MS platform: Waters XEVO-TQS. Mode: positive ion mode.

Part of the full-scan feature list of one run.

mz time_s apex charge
166.105 165 5.8e6 -
184.219 165 5.3e6 -
143.768 165 5.3e6 -
167.129 165 5.1e6 -
183.579 165 5.0e6 -
166.745 165 5.0e6 -
183.515 165 5.0e6 -
166.937 165 4.9e6 -
182.939 165 4.8e6 -
282.147 165 4.7e6 -
165.593 165 4.7e6 -
414.765 165 4.6e6 -
165.337 165 4.6e6 -
167.065 165 4.5e6 -
141.527 165 4.5e6 -
143.832 165 4.4e6 -
143.960 165 4.3e6 -
166.873 165 4.2e6 -
123.478 165 4.2e6 -
124.822 165 4.1e6 -
118.934 165 4.0e6 -
143.703 165 4.0e6 -
184.283 165 3.9e6 -
155.864 165 3.9e6 -
184.923 165 3.6e6 -
144.216 165 3.6e6 -
166.809 165 3.5e6 -
119.254 165 3.3e6 -
119.190 165 3.3e6 -
125.910 165 2.9e6 -
125.846 165 2.7e6 -
155.800 165 2.7e6 -
166.233 165 2.7e6 -
124.310 168 5.8e6 -
322.726 168 5.7e6 -
282.019 168 5.1e6 -
201.820 168 5.0e6 -
322.854 168 4.3e6 -
119.062 168 4.1e6 -
180.378 168 4.1e6 -
118.870 168 4.1e6 -
144.152 168 4.0e6 -
184.667 168 3.9e6 -
165.657 168 3.8e6 -
281.507 168 3.7e6 -
119.126 168 3.3e6 -
201.692 168 3.1e6 -
164.441 168 2.9e6 -
124.758 168 2.9e6 -
184.731 168 2.8e6 -
118.806 168 2.7e6 -
126.166 168 2.7e6 -
281.827 171 5.4e6 -
257.185 171 4.7e6 -
278.946 171 4.0e6 -
202.204 171 4.0e6 -
184.987 171 3.9e6 -
298.276 171 3.3e6 -
415.021 171 3.0e6 -
139.287 171 2.7e6 -
98.260 171 2.7e6 -
338.279 174 5.9e6 -
420.910 174 5.8e6 -
420.462 174 5.7e6 -
420.782 174 5.6e6 -
256.353 174 5.6e6 -
159.193 174 5.3e6 -
158.489 174 5.3e6 -
185.115 174 5.2e6 -
201.884 174 5.0e6 -
202.268 174 4.7e6 -
414.573 174 4.7e6 -
414.893 174 4.5e6 -
414.701 174 4.4e6 -
421.038 174 4.4e6 -
201.948 174 4.3e6 -
339.239 174 4.1e6 -
414.957 174 4.0e6 -
199.324 174 3.9e6 -
201.756 174 3.9e6 -
143.576 174 3.9e6 -
263.265 174 3.7e6 -
98.836 174 3.7e6 -
200.412 174 3.7e6 -
200.476 174 3.7e6 -
278.690 174 3.6e6 -
255.840 174 3.5e6 -
414.829 174 3.5e6 -
255.712 174 3.4e6 -
185.051 174 3.4e6 -
279.138 174 3.3e6 -
198.428 174 3.2e6 -
180.058 174 3.1e6 -
496.884 174 3.1e6 -
159.833 174 2.7e6 -
278.626 174 2.6e6 -
420.846 177 5.9e6 -
278.754 177 3.1e6 -
253.088 184 4.1e6 -
252.576 184 3.7e6 -
358.505 184 3.1e6 -
269.666 187 5.8e6 -
268.129 187 5.4e6 -
252.896 187 4.6e6 -
250.464 187 4.2e6 -
146.904 187 2.5e6 -
166.681 187 2.2e6 -
269.346 187 2.1e6 -
269.730 190 5.8e6 -
269.538 190 4.9e6 -
269.410 190 4.1e6 -
271.714 190 2.3e6 -
166.937 190 2.1e6 -
366.825 190 1.9e6 -
367.017 190 1.7e6 -
251.040 193 5.0e6 -
267.361 193 3.7e6 -
270.178 193 3.7e6 -
358.761 193 3.3e6 -
182.747 193 3.3e6 -
268.257 193 3.2e6 -
167.001 193 3.1e6 -
359.017 193 2.8e6 -
179.930 193 2.5e6 -
358.377 193 2.5e6 -
97.492 193 2.2e6 -
124.822 193 2.0e6 -
166.169 193 2.0e6 -
271.970 193 1.9e6 -
124.886 193 1.8e6 -
251.104 196 5.3e6 -
267.425 196 5.0e6 -
269.474 196 5.0e6 -
250.784 196 4.9e6 -
252.832 196 4.2e6 -
123.542 196 3.8e6 -
165.337 196 3.6e6 -
251.168 196 2.5e6 -
124.950 196 2.5e6 -
271.778 196 2.3e6 -
183.259 196 2.3e6 -
165.721 196 2.1e6 -
271.906 196 1.9e6 -
123.478 196 1.9e6 -
311.845 196 1.9e6 -
235.871 196 1.4e6 -
250.656 199 5.6e6 -
269.986 199 5.2e6 -
252.768 199 5.1e6 -
270.114 199 4.9e6 -
252.704 199 4.8e6 -
250.976 199 4.5e6 -
358.825 199 3.6e6 -
253.152 199 3.1e6 -
358.697 199 2.8e6 -
358.889 199 2.8e6 -
358.953 199 2.6e6 -
250.336 199 2.6e6 -
341.671 199 2.6e6 -
165.977 199 2.6e6 -
184.795 199 2.5e6 -
125.014 199 2.4e6 -
166.617 199 2.3e6 -
184.091 199 2.2e6 -
149.848 199 2.2e6 -
183.771 199 2.0e6 -
182.619 199 2.0e6 -
125.078 199 1.6e6 -
183.963 199 1.6e6 -
250.848 203 5.4e6 -
250.720 203 5.0e6 -
252.640 203 4.3e6 -
183.003 203 3.1e6 -
165.849 203 2.9e6 -
182.171 203 2.9e6 -
421.806 203 2.5e6 -
179.994 203 2.5e6 -
356.585 203 2.4e6 -
182.683 203 2.2e6 -
183.835 203 2.2e6 -
421.742 203 2.0e6 -
422.254 203 1.9e6 -
143.639 203 1.8e6 -
165.657 203 1.7e6 -
214.045 203 1.7e6 -
395.372 203 1.7e6 -
339.879 203 1.6e6 -
147.096 203 1.5e6 -
252.960 206 4.3e6 -
250.528 206 4.3e6 -
165.913 206 2.8e6 -
422.062 206 2.6e6 -
341.863 206 2.5e6 -
313.765 206 2.3e6 -
422.190 206 2.0e6 -
395.308 206 1.8e6 -
250.912 209 4.8e6 -
394.668 209 2.6e6 -
166.105 209 2.3e6 -
182.555 209 2.3e6 -
